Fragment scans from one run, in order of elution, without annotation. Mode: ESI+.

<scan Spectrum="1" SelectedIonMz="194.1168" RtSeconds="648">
<mz>79.0013 135.0410 138.9613 154.9754 175.1060 194.1183</mz>
<intensity>8.09 17.02 4.98 10.79 4.57 100.00</intensity>
</scan>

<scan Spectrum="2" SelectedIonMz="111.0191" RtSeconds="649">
<mz>78.9972 84.9943 87.0035 88.0045 89.0019 91.0083 96.0116 97.0086 98.0011 99.0026 100.0121 101.0098 102.9565 106.0173 109.0153 111.0208</mz>
<intensity>10.59 7.35 8.23 100.00 26.46 7.06 9.41 47.07 12.94 13.53 70.61 19.70 6.47 13.23 39.70 9.70</intensity>
</scan>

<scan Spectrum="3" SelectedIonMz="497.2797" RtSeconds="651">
<mz>107.0860 131.0827 293.1374 294.9683 297.1923 371.2670 377.0689 399.8001 414.0802 431.0995 433.0965 441.2191 455.2040 457.3264 494.5629 495.3386 495.5866 497.2820</mz>
<intensity>3.96 3.96 3.96 5.28 5.28 4.09 4.22 4.49 4.22 5.01 5.01 8.44 4.09 4.35 24.54 4.49 6.46 100.00</intensity>
</scan>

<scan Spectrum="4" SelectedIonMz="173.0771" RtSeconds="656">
<mz>92.9027 125.9676 130.0601 143.1093 143.1498 155.1133 155.9683 173.0774</mz>
<intensity>5.35 5.98 5.03 7.23 5.03 8.18 6.29 100.00</intensity>
</scan>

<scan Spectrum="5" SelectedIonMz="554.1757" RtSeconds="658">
<mz>207.0309 223.0623 224.0661 225.0404 266.9962 281.0519 282.0512 285.0100 297.0815 299.0615 300.0597 355.0700 356.0698 371.0615 371.1022 372.1024 373.0955</mz>
<intensity>14.92 51.51 9.19 13.81 5.19 15.99 5.15 13.28 8.48 15.37 5.99 29.71 14.48 4.40 100.00 13.81 14.34</intensity>
</scan>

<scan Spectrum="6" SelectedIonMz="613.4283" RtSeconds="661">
<mz>136.0629 295.2484 305.9660 331.1703 339.2557 376.2891 415.2267 505.0414 566.5400 574.4521 585.4284 610.3332 610.4921 611.2960 611.3420 611.3728 611.4202 613.4272</mz>
<intensity>2.91 4.24 4.14 2.91 3.13 2.91 3.24 3.13 3.02 3.13 3.35 10.39 4.14 3.02 3.35 4.02 7.04 100.00</intensity>
</scan>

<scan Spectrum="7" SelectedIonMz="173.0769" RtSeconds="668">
<mz>92.8928 124.9520 129.0586 130.0590 131.9485 137.9519 153.9547 156.1091 173.0771</mz>
<intensity>5.48 13.70 13.70 20.09 10.05 8.22 13.24 9.59 100.00</intensity>
</scan>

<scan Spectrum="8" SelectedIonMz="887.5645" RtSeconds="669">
<mz>107.0813 145.0993 184.0718 189.1661 203.1783 283.0148 341.3048 370.4010 385.2763 386.2745 505.2338 506.2373 627.4681 627.5334 628.5419 629.5427 885.5574 887.5580</mz>
<intensity>7.40 7.68 36.28 6.83 8.82 24.61 32.30 7.26 47.95 6.83 32.57 7.82 7.54 100.00 41.53 17.64 10.67 7.97</intensity>
</scan>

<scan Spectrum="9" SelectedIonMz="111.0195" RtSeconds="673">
<mz>79.9986 88.0051 92.0017 97.0096 100.0138 106.0145 109.0139</mz>
<intensity>21.35 89.06 6.25 100.00 11.98 13.02 14.59</intensity>
</scan>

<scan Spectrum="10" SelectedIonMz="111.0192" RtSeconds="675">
<mz>78.9977 79.0261 79.9969 83.9957 88.0053 89.0041 92.0164 97.0111 98.0030 98.9963 100.0096 109.0140</mz>
<intensity>18.64 15.67 10.60 14.40 100.00 16.53 15.26 41.11 14.40 12.71 11.02 12.71</intensity>
</scan>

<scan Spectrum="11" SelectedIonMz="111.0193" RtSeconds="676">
<mz>83.9967 84.9918 88.0027 91.0028 92.9973 97.0088 98.0047 100.0054 100.0490 106.0122</mz>
<intensity>9.89 8.42 94.48 12.82 10.62 100.00 10.25 13.18 7.69 7.69</intensity>
</scan>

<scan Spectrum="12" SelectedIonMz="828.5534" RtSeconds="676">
<mz>86.0942 124.9992 146.9835 184.0726 623.4996 645.4908 646.4888 769.4803 770.5021 828.5554</mz>
<intensity>4.92 7.14 6.03 100.00 5.90 15.54 9.43 11.24 4.51 72.41</intensity>
</scan>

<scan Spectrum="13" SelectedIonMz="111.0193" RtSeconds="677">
<mz>82.9366 88.0012 91.0108 97.0097 99.0045 100.0110 107.0117 109.0107</mz>
<intensity>19.70 100.00 40.92 85.60 27.27 69.68 13.64 25.76</intensity>
</scan>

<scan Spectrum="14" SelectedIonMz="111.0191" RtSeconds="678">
<mz>78.9978 88.0023 88.0779 89.0012 91.0084 92.9996 97.0078 98.0075 98.8639 100.0100 106.0136 109.0166</mz>
<intensity>12.60 84.72 6.87 12.21 13.75 14.12 100.00 11.45 9.54 53.42 24.05 26.71</intensity>
</scan>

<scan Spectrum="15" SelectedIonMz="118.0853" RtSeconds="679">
<mz>99.0600 104.9354 118.0839</mz>
<intensity>6.05 6.30 100.00</intensity>
</scan>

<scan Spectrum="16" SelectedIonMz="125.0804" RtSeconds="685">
<mz>80.0494 82.0131 93.9524 94.0013 107.0600 115.9701 116.9518 116.9703 117.9598 125.0825</mz>
<intensity>21.25 22.05 13.39 9.45 12.59 30.70 17.33 16.53 15.74 100.00</intensity>
</scan>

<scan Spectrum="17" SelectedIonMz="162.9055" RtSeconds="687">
<mz>90.9731 120.9508 122.0713 162.9024</mz>
<intensity>40.02 43.34 83.33 100.00</intensity>
</scan>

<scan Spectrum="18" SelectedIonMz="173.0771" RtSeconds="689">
<mz>105.0696 130.0590 132.9884 133.9287 137.9601 148.9411 173.0770</mz>
<intensity>9.09 7.51 7.12 18.18 11.46 5.53 100.00</intensity>
</scan>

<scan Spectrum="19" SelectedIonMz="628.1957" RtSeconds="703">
<mz>207.0293 223.0616 224.0630 225.0428 266.9999 268.9742 281.0514 284.9992 298.0870 299.0588 355.0707 356.0676 371.0989 372.1024 373.0975 429.0836 445.1199 446.1168</mz>
<intensity>19.23 46.70 9.77 36.62 24.07 7.85 29.15 8.92 7.62 26.86 65.67 23.16 100.00 37.08 19.54 7.85 13.23 12.54</intensity>
</scan>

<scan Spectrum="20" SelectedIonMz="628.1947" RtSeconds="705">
<mz>207.0310 223.0619 224.0640 225.0427 266.9999 281.0497 285.0090 297.0799 299.0626 300.0598 341.0209 355.0667 356.0677 359.0277 371.1005 372.0988 373.0969 445.1240</mz>
<intensity>17.60 42.48 12.56 27.34 22.66 25.42 22.50 10.13 26.42 12.10 10.05 59.86 15.94 11.90 100.00 26.61 16.76 23.73</intensity>
</scan>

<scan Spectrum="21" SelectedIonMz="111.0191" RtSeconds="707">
<mz>76.0590 78.9979 88.0034 91.0041 92.0181 93.0019 97.0080 98.0016 99.9832 100.0135 101.0110 102.9542 107.0115 109.0162</mz>
<intensity>26.05 35.77 100.00 31.52 13.94 7.88 63.04 73.34 26.05 89.11 33.94 12.73 19.40 49.10</intensity>
</scan>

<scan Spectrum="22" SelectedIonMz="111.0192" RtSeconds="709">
<mz>78.9995 88.0034 89.0008 95.0120 97.0098 98.0041 98.9583 98.9939 100.0118 106.0135 109.0153 111.0167</mz>
<intensity>32.93 100.00 32.93 14.12 21.18 15.30 10.00 15.88 80.57 37.65 14.71 22.94</intensity>
</scan>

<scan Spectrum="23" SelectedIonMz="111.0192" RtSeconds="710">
<mz>78.9991 83.9937 88.0017 92.0088 93.0249 93.0442 93.0632 97.0092 97.9985 101.0054 103.0931 106.0118 109.0198</mz>
<intensity>37.62 19.47 57.08 5.75 8.85 7.08 6.20 100.00 15.49 10.17 9.74 25.22 13.72</intensity>
</scan>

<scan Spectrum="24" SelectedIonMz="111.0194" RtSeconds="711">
<mz>78.9954 83.9954 88.0036 89.0032 92.0078 97.0080 97.9993 100.0114 106.0082 109.0204</mz>
<intensity>42.41 14.79 100.00 4.80 18.01 50.00 12.40 33.59 13.20 19.20</intensity>
</scan>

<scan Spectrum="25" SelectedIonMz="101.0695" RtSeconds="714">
<mz>100.0088 100.0739 100.1107 101.0406 101.0688</mz>
<intensity>14.83 10.41 8.83 5.36 100.00</intensity>
</scan>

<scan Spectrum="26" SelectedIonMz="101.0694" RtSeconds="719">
<mz>100.5085 101.0695</mz>
<intensity>19.75 100.00</intensity>
</scan>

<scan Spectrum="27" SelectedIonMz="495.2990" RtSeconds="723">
<mz>89.0585 134.0599 151.0785 184.0712 212.1066 239.8314 254.1787 265.1446 281.9514 284.8143 286.0430 393.2249 399.0843 454.8964 493.2309 493.3171 493.3924 495.3013</mz>
<intensity>1.69 2.08 3.08 5.46 1.54 1.54 1.69 2.77 1.69 2.54 1.92 1.62 2.46 1.62 1.85 3.08 2.31 100.00</intensity>
</scan>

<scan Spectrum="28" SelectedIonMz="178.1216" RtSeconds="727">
<mz>91.0506 119.0507 121.0737 135.9265 137.0916 148.1007 153.9353 159.9619 164.0956 178.1193</mz>
<intensity>7.41 16.98 6.79 6.17 9.26 9.26 5.87 5.87 5.55 100.00</intensity>
</scan>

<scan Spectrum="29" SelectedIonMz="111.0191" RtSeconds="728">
<mz>78.9983 83.9954 88.0030 91.0056 97.0083 98.0022 100.0136 106.0174 108.9997 109.0192</mz>
<intensity>100.00 12.81 39.40 15.27 33.50 15.27 80.81 27.59 14.28 16.26</intensity>
</scan>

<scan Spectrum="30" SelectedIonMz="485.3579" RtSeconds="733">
<mz>102.0932 131.0807 140.1021 152.1528 163.0687 184.0733 187.0166 239.1407 283.1709 326.1385 332.0374 339.9235 347.9173 352.9829 364.1612 424.1038 443.7462 485.3576</mz>
<intensity>2.63 3.04 2.14 1.97 2.63 2.22 2.55 2.14 2.06 2.14 2.06 1.97 2.80 2.14 2.63 2.71 2.47 100.00</intensity>
</scan>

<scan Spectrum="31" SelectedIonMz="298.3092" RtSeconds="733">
<mz>90.9752 186.2158 234.9017 235.9249 257.9193 258.2796 265.0125 296.2820 298.3122</mz>
<intensity>8.84 9.75 6.71 4.88 4.88 6.40 5.49 8.84 100.00</intensity>
</scan>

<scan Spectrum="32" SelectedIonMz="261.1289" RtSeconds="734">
<mz>146.0744 171.9791 200.0911 205.1240 220.1573 220.8692 231.8973 234.1318 236.8818 245.0184 259.1120 261.1280</mz>
<intensity>26.51 19.70 25.76 15.15 12.12 13.64 17.42 12.12 12.88 18.95 15.91 100.00</intensity>
</scan>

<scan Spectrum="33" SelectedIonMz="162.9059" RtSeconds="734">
<mz>116.9712 122.0738 148.0815 149.0727 162.9032</mz>
<intensity>43.46 60.87 56.50 69.54 100.00</intensity>
</scan>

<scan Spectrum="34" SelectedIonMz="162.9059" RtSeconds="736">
<mz>85.0170 117.9775 118.9674 148.0853 150.1155 162.9049</mz>
<intensity>35.01 45.02 45.02 50.00 27.50 100.00</intensity>
</scan>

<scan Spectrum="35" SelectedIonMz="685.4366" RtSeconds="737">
<mz>123.0761 125.0000 146.0890 175.0943 184.0715 200.1230 203.1267 206.0855 209.1263 251.2555 262.1697 385.1857 397.1670 467.2636 496.2678 552.3347 612.4600 685.4303</mz>
<intensity>3.43 5.95 2.98 3.09 34.11 4.12 2.86 2.75 5.49 3.09 2.63 2.63 2.75 2.63 5.15 4.12 2.75 100.00</intensity>
</scan>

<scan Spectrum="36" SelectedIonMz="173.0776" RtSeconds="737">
<mz>88.0817 101.0690 114.0633 130.0611 133.9321 173.0781</mz>
<intensity>10.27 10.27 5.70 48.29 7.98 100.00</intensity>
</scan>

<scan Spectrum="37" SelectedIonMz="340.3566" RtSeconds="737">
<mz>111.0457 111.0776 135.0055 142.9818 149.1286 158.0127 197.1555 252.2271 254.2415 265.1776 270.9722 298.3148 301.1361 319.8681 338.3426 340.3576</mz>
<intensity>6.64 9.38 4.69 15.23 7.03 10.94 9.77 8.98 8.59 7.42 10.55 17.58 7.42 10.55 39.06 100.00</intensity>
</scan>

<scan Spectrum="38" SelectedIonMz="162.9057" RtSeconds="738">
<mz>103.0443 103.0981 117.9823 123.0795 126.9663 139.0238 149.9511</mz>
<intensity>65.86 29.27 100.00 73.17 60.97 75.65 48.79</intensity>
</scan>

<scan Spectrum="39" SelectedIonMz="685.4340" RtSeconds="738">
<mz>87.0426 130.0849 184.0731 229.1396 316.1986 333.1935 343.2474 467.3221 498.2895 531.4459 666.4987 683.1329 685.4336</mz>
<intensity>2.41 1.77 43.26 3.18 2.00 1.94 2.53 2.00 2.53 1.77 1.77 1.88 100.00</intensity>
</scan>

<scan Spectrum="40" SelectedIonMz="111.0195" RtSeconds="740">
<mz>78.9973 83.9963 88.0036 97.0084 100.0128 109.0116</mz>
<intensity>31.13 20.75 81.15 100.00 81.15 10.38</intensity>
</scan>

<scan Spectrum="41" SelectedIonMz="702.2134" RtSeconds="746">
<mz>184.0723 207.0328 223.0596 267.0012 281.0505 285.0049 297.0791 299.0602 300.0634 341.0200 355.0681 356.0713 359.0256 371.1002 372.1005 429.0886 445.1149 446.1221</mz>
<intensity>100.00 16.97 16.88 18.52 16.15 15.00 14.11 18.59 10.44 11.18 34.18 20.47 13.05 54.25 17.79 19.01 27.56 12.24</intensity>
</scan>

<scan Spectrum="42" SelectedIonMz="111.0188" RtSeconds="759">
<mz>78.9968 88.0036 88.9996 97.0113 100.0099 111.0191</mz>
<intensity>47.68 100.00 24.50 44.36 9.94 23.84</intensity>
</scan>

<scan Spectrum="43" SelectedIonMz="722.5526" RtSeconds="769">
<mz>80.9452 124.9962 141.1326 184.0729 185.0808 265.2559 496.2710 667.5434 685.4380 693.5855 718.5610 719.5665 719.6625 720.5438 720.5858 720.6294 720.7546 722.5560</mz>
<intensity>1.39 1.49 1.39 17.13 1.49 1.21 2.04 1.63 6.59 1.32 1.35 3.02 1.18 1.84 3.19 1.77 1.56 100.00</intensity>
</scan>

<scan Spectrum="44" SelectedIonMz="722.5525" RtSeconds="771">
<mz>151.1518 167.0259 184.0731 185.0754 361.2759 364.2513 396.9554 437.2113 538.5209 542.4886 560.4982 610.3701 661.9620 719.5311 719.5879 720.4764 720.5820 722.5527</mz>
<intensity>0.69 0.73 13.24 0.73 1.40 0.84 0.76 0.93 0.61 0.91 0.76 0.61 0.61 1.01 1.08 1.40 2.83 100.00</intensity>
</scan>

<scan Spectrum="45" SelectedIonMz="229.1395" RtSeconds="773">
<mz>118.9637 119.9728 144.0672 145.9549 149.0663 184.8866 186.9836 229.1368</mz>
<intensity>8.73 12.70 6.35 17.86 9.12 16.66 9.92 100.00</intensity>
</scan>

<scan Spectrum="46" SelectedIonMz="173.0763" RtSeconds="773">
<mz>130.0564 173.0787</mz>
<intensity>5.79 100.00</intensity>
</scan>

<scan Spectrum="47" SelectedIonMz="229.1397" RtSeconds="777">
<mz>129.9679 133.9801 145.9534 147.9522 148.0889 149.0684 158.0731 168.0693 186.9793 189.1149 229.1398</mz>
<intensity>12.61 15.65 14.78 6.52 12.18 13.48 8.70 6.52 12.18 33.91 100.00</intensity>
</scan>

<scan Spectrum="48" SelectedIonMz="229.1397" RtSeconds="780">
<mz>115.9604 117.9556 121.0790 142.9931 145.0933 146.9534 148.0870 160.0815 162.0877 184.8852 189.1132 229.1381</mz>
<intensity>4.99 5.73 7.98 4.24 5.24 6.73 6.48 7.98 5.49 9.97 4.49 100.00</intensity>
</scan>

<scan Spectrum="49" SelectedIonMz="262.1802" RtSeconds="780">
<mz>125.0649 128.0607 135.0072 137.0882 149.0573 164.0882 178.1187 178.1574 189.0943 203.1492 218.1153 220.8902 233.1356 245.1448 252.9197 253.8981 262.1817</mz>
<intensity>8.56 3.77 12.33 7.19 6.51 9.93 11.99 9.59 6.85 8.22 11.30 6.51 5.82 5.48 5.48 4.79 100.00</intensity>
</scan>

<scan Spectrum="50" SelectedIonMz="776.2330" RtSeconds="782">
<mz>149.0432 184.0731 223.0605 225.0422 281.0536 285.0082 297.0779 299.0613 355.0688 356.0665 359.0274 371.1019 372.0983 373.0923 385.2715 429.0905 445.1176 772.5198</mz>
<intensity>13.43 100.00 31.62 17.26 16.14 25.27 15.76 21.55 38.72 13.90 18.19 68.02 22.29 15.49 16.14 14.73 31.81 15.86</intensity>
</scan>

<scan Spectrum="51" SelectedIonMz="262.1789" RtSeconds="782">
<mz>80.9483 123.0527 135.0009 146.0022 162.0957 163.0791 173.9901 180.8738 189.0853 217.1595 222.9372</mz>
<intensity>59.53 64.31 100.00 33.34 38.10 78.58 57.16 52.41 73.84 69.05 52.41</intensity>
</scan>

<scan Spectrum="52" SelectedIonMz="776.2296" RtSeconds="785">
<mz>146.9841 184.0725 185.0729 195.0021 207.0342 223.0594 225.0419 281.0471 355.0704 356.0713 371.1049 373.0976 385.2705 429.0862 508.2744 575.5098 772.5038 772.5414</mz>
<intensity>14.99 100.00 10.25 11.83 10.25 15.93 14.51 11.67 24.29 12.94 26.49 16.56 14.20 12.62 9.47 9.62 9.62 12.46</intensity>
</scan>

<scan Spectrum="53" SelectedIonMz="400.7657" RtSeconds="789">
<mz>166.0486 169.0137 182.0335 184.0717 194.0186 222.0434 371.2465 371.7507 372.2470 380.2479 380.7569 381.1981 381.2484 389.1364 389.2571 389.7605 390.2528 391.2503</mz>
<intensity>13.57 17.14 16.43 100.00 12.50 21.07 41.43 23.22 32.86 42.85 18.21 13.22 13.57 12.50 85.01 56.45 32.50 20.72</intensity>
</scan>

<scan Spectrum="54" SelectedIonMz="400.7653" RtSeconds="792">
<mz>184.0174 184.0718 252.0905 257.9998 294.1593 371.2476 371.7452 372.2497 372.7413 378.7517 380.2517 380.7510 381.2541 389.2567 389.7551 390.2517 390.7606 398.3290</mz>
<intensity>9.84 100.00 10.13 9.39 17.74 46.04 21.31 19.97 10.73 12.96 37.84 12.82 10.58 70.21 39.18 19.37 10.88 9.24</intensity>
</scan>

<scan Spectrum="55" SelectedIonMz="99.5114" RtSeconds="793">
<mz>78.9984 79.9984 87.9121 88.0042 88.1139 89.0011 92.9467 93.0022 97.0100 97.0262 97.0716</mz>
<intensity>35.23 35.23 14.77 100.00 39.77 51.12 20.46 35.23 36.35 37.50 18.18</intensity>
</scan>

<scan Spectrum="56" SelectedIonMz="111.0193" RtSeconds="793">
<mz>78.9830 78.9984 79.9944 82.9870 83.9959 88.0041 89.0010 91.9872 96.9101 96.9275 97.0085 98.0034 100.0109 101.0091 103.8489 106.0149 109.0171</mz>
<intensity>7.34 51.86 8.03 5.51 11.01 100.00 11.69 8.26 7.57 6.19 61.23 27.51 43.80 17.66 5.73 6.88 39.45</intensity>
</scan>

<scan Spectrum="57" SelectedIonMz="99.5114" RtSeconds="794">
<mz>78.0004 78.9972 88.0039 91.0067 92.9490 96.9043 97.0072 98.0034</mz>
<intensity>16.14 33.64 100.00 10.31 18.38 17.49 42.60 38.57</intensity>
</scan>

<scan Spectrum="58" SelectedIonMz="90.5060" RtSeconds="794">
<mz>77.9992 78.9979 79.9940 83.9954 87.0071 87.9158 88.0034 89.0005</mz>
<intensity>7.85 57.37 5.42 16.08 14.39 5.98 100.00 8.41</intensity>
</scan>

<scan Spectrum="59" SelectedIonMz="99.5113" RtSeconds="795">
<mz>78.9973 79.9964 83.9902 84.9954 88.0020 89.0015 90.0062 91.0068 92.9486 97.0081 97.0673 98.0007</mz>
<intensity>47.97 19.81 8.36 6.68 85.45 44.87 8.11 7.40 5.25 100.00 9.07 35.57</intensity>
</scan>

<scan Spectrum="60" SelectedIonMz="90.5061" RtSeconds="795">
<mz>78.9979 83.9969 87.0060 88.0035 89.0016</mz>
<intensity>47.61 8.35 6.92 100.00 9.30</intensity>
</scan>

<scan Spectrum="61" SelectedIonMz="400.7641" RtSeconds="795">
<mz>184.0719 236.0558 264.2650 293.1538 294.1592 371.2448 371.7498 372.2476 378.7502 379.2512 380.2498 380.7533 381.2480 389.2545 389.7576 390.2553 390.7554 391.2560</mz>
<intensity>100.00 6.53 6.38 7.14 6.58 26.56 11.44 14.12 14.37 7.79 35.94 12.10 14.01 76.71 23.68 35.99 10.27 8.15</intensity>
</scan>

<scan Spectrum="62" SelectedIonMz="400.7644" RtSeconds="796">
<mz>86.0956 184.0726 185.0758 293.1530 294.1563 295.1549 371.2458 371.7455 372.2454 378.7523 379.2519 380.2494 380.7517 381.2498 389.2570 389.7565 390.2565 391.2553</mz>
<intensity>5.62 100.00 6.45 6.64 8.29 7.74 18.79 12.73 12.70 12.85 8.49 26.90 19.41 11.94 62.45 19.76 19.18 7.23</intensity>
</scan>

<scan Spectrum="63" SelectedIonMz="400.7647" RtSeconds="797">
<mz>124.9993 184.0725 185.0741 293.1554 371.2468 371.7491 372.2461 372.7454 378.7532 379.2532 380.2506 380.7496 381.2549 381.7488 389.2535 389.7578 390.2575 390.7564</mz>
<intensity>10.80 100.00 7.61 6.77 48.73 18.87 21.22 6.96 8.00 10.61 40.53 16.92 18.15 7.35 78.66 29.93 33.76 12.56</intensity>
</scan>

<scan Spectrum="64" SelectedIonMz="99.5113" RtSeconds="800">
<mz>77.9983 78.9990 79.0172 82.9964 84.9932 86.9783 87.0037 88.0029 89.0006 90.0011 93.0002 96.1085 97.0080 97.8803 98.0084</mz>
<intensity>8.53 53.22 8.53 8.53 6.72 6.20 50.15 31.79 16.80 5.43 8.78 9.05 100.00 4.91 24.04</intensity>
</scan>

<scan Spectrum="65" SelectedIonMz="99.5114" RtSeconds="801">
<mz>77.9957 79.9970 81.9588 82.0654 82.9941 84.9918 87.0030 87.9238 88.0035 88.0199 89.0027 89.9606 90.9872 92.9459 93.0009 96.0011 97.0083 98.0043</mz>
<intensity>8.47 8.78 5.96 5.02 19.75 7.84 78.37 6.59 45.14 9.09 20.37 5.64 9.41 11.29 9.72 15.05 100.00 31.03</intensity>
</scan>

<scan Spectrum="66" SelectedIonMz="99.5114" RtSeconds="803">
<mz>74.9376 77.9971 78.9968 79.9975 82.9953 87.0038 88.0011 88.0235 89.0010 92.9851 94.0289 96.0082 97.0090 98.0064</mz>
<intensity>11.37 91.61 31.74 13.77 36.52 100.00 70.04 15.56 92.22 20.36 10.18 12.57 92.22 34.13</intensity>
</scan>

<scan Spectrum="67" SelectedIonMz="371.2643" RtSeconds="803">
<mz>118.9212 162.9460 180.9566 240.0311 240.9709 248.1389 261.1534 264.2641 265.2646 275.9081 283.8630 297.9948 316.9344 331.9206 343.2113 350.1453 362.2581 371.2633</mz>
<intensity>6.11 27.71 20.57 6.11 5.96 5.22 15.05 19.52 6.56 5.96 5.51 5.96 7.30 5.36 5.81 5.81 14.01 100.00</intensity>
</scan>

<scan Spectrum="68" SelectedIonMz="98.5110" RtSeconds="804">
<mz>77.9992 82.9990 86.0069 87.0020 88.0047 89.0017 96.0087 97.0089</mz>
<intensity>24.50 10.07 7.38 53.37 55.04 23.50 27.52 100.00</intensity>
</scan>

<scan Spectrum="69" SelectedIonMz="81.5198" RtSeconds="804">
<mz>75.0098 75.8681 76.5140 79.0160</mz>
<intensity>12.59 6.62 67.33 100.00</intensity>
</scan>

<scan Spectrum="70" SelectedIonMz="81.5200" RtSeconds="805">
<mz>76.4903 76.5141 79.0171 79.5189</mz>
<intensity>4.01 36.40 100.00 4.88</intensity>
</scan>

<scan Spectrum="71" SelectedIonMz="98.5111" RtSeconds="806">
<mz>77.9982 78.9965 81.9980 82.9957 83.9961 86.0065 87.0028 88.0045 88.9509 89.0006 90.9485 95.0096 96.0083 96.9956 97.0094</mz>
<intensity>35.96 11.46 12.26 9.48 5.14 10.67 100.00 30.03 8.70 12.65 9.09 27.27 41.11 5.14 13.44</intensity>
</scan>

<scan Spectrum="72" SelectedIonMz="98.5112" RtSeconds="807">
<mz>77.9980 78.9993 79.9932 82.9945 84.9904 85.9976 87.0036 87.1056 88.0044 89.9638 93.0074 96.0089 97.0086</mz>
<intensity>70.36 7.52 17.26 22.57 14.16 9.29 100.00 15.04 61.52 10.62 9.74 97.36 73.88</intensity>
</scan>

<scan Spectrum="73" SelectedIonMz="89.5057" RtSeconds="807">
<mz>77.9976 82.9954 86.0057 87.0035</mz>
<intensity>37.04 12.94 8.78 100.00</intensity>
</scan>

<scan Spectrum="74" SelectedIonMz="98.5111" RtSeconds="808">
<mz>77.0008 77.9987 79.0025 82.9946 86.0061 87.0026 88.0037 89.0005 90.0064 90.9444 96.0065 97.0084</mz>
<intensity>6.13 29.59 4.78 5.83 10.02 100.00 17.33 5.23 4.18 4.03 24.06 25.85</intensity>
</scan>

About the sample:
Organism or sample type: Mus musculus
Mass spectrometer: maXis
Study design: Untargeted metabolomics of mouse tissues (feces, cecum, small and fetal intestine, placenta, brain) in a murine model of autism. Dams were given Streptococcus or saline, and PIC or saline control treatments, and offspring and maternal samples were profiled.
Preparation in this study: Tissue and fecal extracts in solvent, with extraction solvent blanks, pooled QC and dilution series; LC-MS on a maXis QTOF.
Title: CalTech murine model autism study
Accession: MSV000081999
